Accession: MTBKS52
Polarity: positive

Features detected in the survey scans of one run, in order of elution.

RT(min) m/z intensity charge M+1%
4.05 111.025 6.3e1 - -
4.06 330.561 7.8e1 - -
4.10 611.225 6.0e1 - -
4.12 128.965 2.2e1 - -
4.14 130.974 6.3e1 - -
4.14 110.021 2.6e1 - -
4.15 113.967 3.3e1 - -
4.16 155.000 1.8e1 - -
4.18 331.549 2.4e1 - -
4.18 130.012 1.3e1 - -
4.19 592.655 2.4e1 - -
4.19 141.958 3.8e1 - -
4.22 156.977 1.6e1 - -
4.24 130.972 7.5e1 - -
4.25 611.154 3.1e1 - -
4.25 171.999 2.0e1 - -
4.25 112.016 2.0e1 - -
4.25 159.967 1.7e1 - -
4.25 114.971 9.1e0 - -
4.27 613.195 1.2e1 - -
4.30 598.872 2.0e1 - -
4.30 536.227 5.3e1 - -
4.30 100.505 9.8e0 - -
4.31 223.995 6.1e0 - -
4.34 182.984 1.6e1 - -
4.35 128.958 3.2e1 - -
4.35 139.983 6.7e0 - -
4.35 141.966 5.0e1 - -
4.35 149.956 1.4e1 - -
4.37 113.966 3.4e1 - -
4.37 154.995 1.7e1 - -
4.38 114.984 1.2e1 - -
4.39 179.078 9.6e1 - -
4.39 172.004 1.4e1 - -
4.40 105.034 3.5e1 - -
4.40 573.081 1.8e1 - -
4.40 111.518 7.1e0 - -
4.42 802.194 2.1e1 - -
4.42 102.089 6.1e0 - -
4.43 422.063 2.1e1 - -
4.43 540.187 1.2e1 - -
4.43 143.954 9.1e0 - -
4.46 235.186 2.1e1 - -
4.46 566.206 1.3e1 - -
4.46 130.012 8.1e0 - -
4.47 158.007 2.9e1 - -
4.48 111.025 7.5e1 - -
4.49 172.001 1.7e1 - -
4.50 130.969 7.7e1 - -
4.50 536.289 2.2e1 - -
4.50 143.038 7.1e0 - -
4.51 202.953 8.9e0 - -
4.54 567.176 8.1e0 - -
4.56 594.267 1.6e1 - -
4.57 158.004 2.7e1 - -
4.57 130.970 7.0e1 - -
4.58 102.029 1.7e1 - -
4.58 624.246 9.1e0 - -
4.58 610.247 5.1e0 - -
4.60 141.967 4.2e1 - -
4.62 186.961 6.2e1 - -
4.62 112.018 2.7e1 - -
4.62 187.951 8.1e0 - -
4.64 110.035 1.3e1 - -
4.65 184.981 1.1e1 - -
4.66 137.062 3.3e1 - -
4.66 592.195 7.1e0 - -
4.66 199.987 6.1e0 - -
4.67 113.965 3.8e1 - -
4.67 756.320 2.5e1 - -
4.67 145.942 1.4e1 - -
4.68 375.016 4.1e1 - -
4.68 229.976 2.1e1 - -
4.69 102.509 6.1e0 - -
4.70 141.961 4.1e1 - -
4.70 625.188 2.4e1 - -
4.71 182.984 1.8e1 - -
4.71 100.507 1.4e1 - -
4.72 113.969 3.5e1 - -
4.74 112.965 8.1e0 - -
4.74 113.024 5.1e0 - -
4.74 853.280 5.1e0 - -
4.75 577.168 7.8e1 - -
4.76 111.980 1.4e1 - -
4.77 130.972 7.1e1 - -
4.78 112.018 3.7e1 - -
4.78 145.948 1.3e1 - -
4.78 102.027 1.2e1 - -
4.79 557.182 9.1e0 - -
4.81 186.963 6.8e1 - -
4.83 595.183 8.4e1 - -
4.83 503.211 8.1e0 - -
4.85 147.050 9.1e1 - -
4.85 855.172 7.2e1 - -
4.86 764.196 8.2e1 - -
4.89 648.123 2.5e1 - -
4.89 184.987 1.6e1 - -
4.90 414.060 2.7e1 - -
4.90 829.156 1.1e1 - -
4.90 786.269 1.1e1 - -
4.91 347.086 4.7e1 - -
4.91 158.011 3.8e1 - -
4.91 110.028 2.1e1 - -
4.91 709.171 1.2e1 - -
4.93 155.016 1.2e1 - -
4.95 182.987 2.2e1 - -
4.96 433.083 9.9e1 - -
4.96 128.959 3.8e1 - -
4.96 113.970 3.9e1 - -
4.96 743.268 5.1e0 - -
4.97 111.024 8.6e1 - -
4.98 186.962 6.0e1 - -
4.99 102.009 1.3e1 - -
5.00 113.965 3.4e1 - -
5.00 114.978 1.2e1 - -
5.01 355.107 2.4e1 - -
5.03 159.970 1.7e1 - -
5.07 655.210 6.4e1 - -
5.07 609.176 4.4e1 - -
5.07 102.024 1.6e1 - -
5.07 119.063 5.1e0 - -
5.08 111.533 8.4e0 - -
5.11 156.976 2.6e1 - -
5.11 479.155 2.0e1 - -
5.12 307.092 1.8e1 - -
5.13 113.968 3.8e1 - -
5.14 236.949 1.6e1 - -
5.17 102.090 5.1e0 - -
5.18 130.971 8.9e1 - -
5.18 186.964 7.0e1 - -
5.18 236.943 1.6e1 - -
5.19 111.987 1.6e1 - -
5.20 111.023 8.9e1 - -
5.21 128.955 3.2e1 - -
5.21 169.984 1.8e1 - -
5.22 158.006 3.9e1 - -
5.23 139.022 1.2e1 - -
5.23 393.192 3.3e1 - -
5.23 123.042 2.0e1 - -
5.23 184.978 1.8e1 - -
5.24 112.017 3.4e1 - -
5.24 171.998 2.3e1 - -
5.24 409.181 8.1e0 - -
5.26 110.020 2.6e1 - -
5.27 141.965 4.7e1 - -
5.27 875.209 1.9e1 - -
5.27 114.979 8.1e0 - -
5.29 771.259 6.0e1 - -
5.29 1530.224 2.9e1 - -
5.30 101.045 9.8e0 - -
5.30 111.981 7.1e0 - -
5.32 831.180 1.5e1 - -
5.34 186.964 6.6e1 - -
5.38 156.968 2.3e1 - -
5.38 169.978 1.0e1 - -
5.38 112.956 6.1e0 - -
5.40 130.972 1.0e2 - -
5.40 159.973 2.8e1 - -
5.43 102.095 1.0e1 - -
5.44 112.013 2.7e1 - -
5.45 110.021 3.5e1 - -
5.45 100.513 1.4e1 - -
5.46 565.155 8.1e0 - -
5.48 113.968 3.8e1 - -
5.49 113.021 1.0e1 - -
5.49 154.961 7.6e0 - -
5.50 155.017 7.7e0 - -
5.51 182.993 2.5e1 - -
5.52 141.963 5.1e1 - -
5.52 491.108 1.9e1 - -
5.54 142.977 9.1e0 - -
5.55 671.210 7.6e1 - -
5.55 110.020 3.4e1 - -
5.56 715.290 9.9e0 - -
5.56 141.959 5.3e1 - -
5.56 139.990 1.2e1 - -
5.56 111.522 9.1e0 - -
5.57 802.224 2.9e1 - -
5.57 139.021 1.1e1 - -
5.58 143.043 7.8e0 - -
5.59 147.980 6.1e0 - -
5.61 128.957 4.2e1 - -
5.61 158.009 3.1e1 - -
5.61 113.016 5.1e0 - -
5.62 102.089 8.1e0 - -
5.63 130.972 9.1e1 - -
5.63 101.048 1.3e1 - -
5.63 129.042 9.1e0 - -
5.64 721.273 2.3e1 - -
5.64 827.265 1.5e1 - -
5.65 169.978 2.1e1 - -
5.66 172.983 6.1e0 - -
5.67 149.959 2.0e1 - -
5.69 130.967 9.6e1 - -
5.69 139.037 1.3e1 - -
5.70 661.201 1.4e1 - -
5.71 113.965 4.2e1 - -
5.72 125.959 6.1e0 - -
5.72 711.203 1.0e2 - -
5.72 172.001 2.5e1 - -
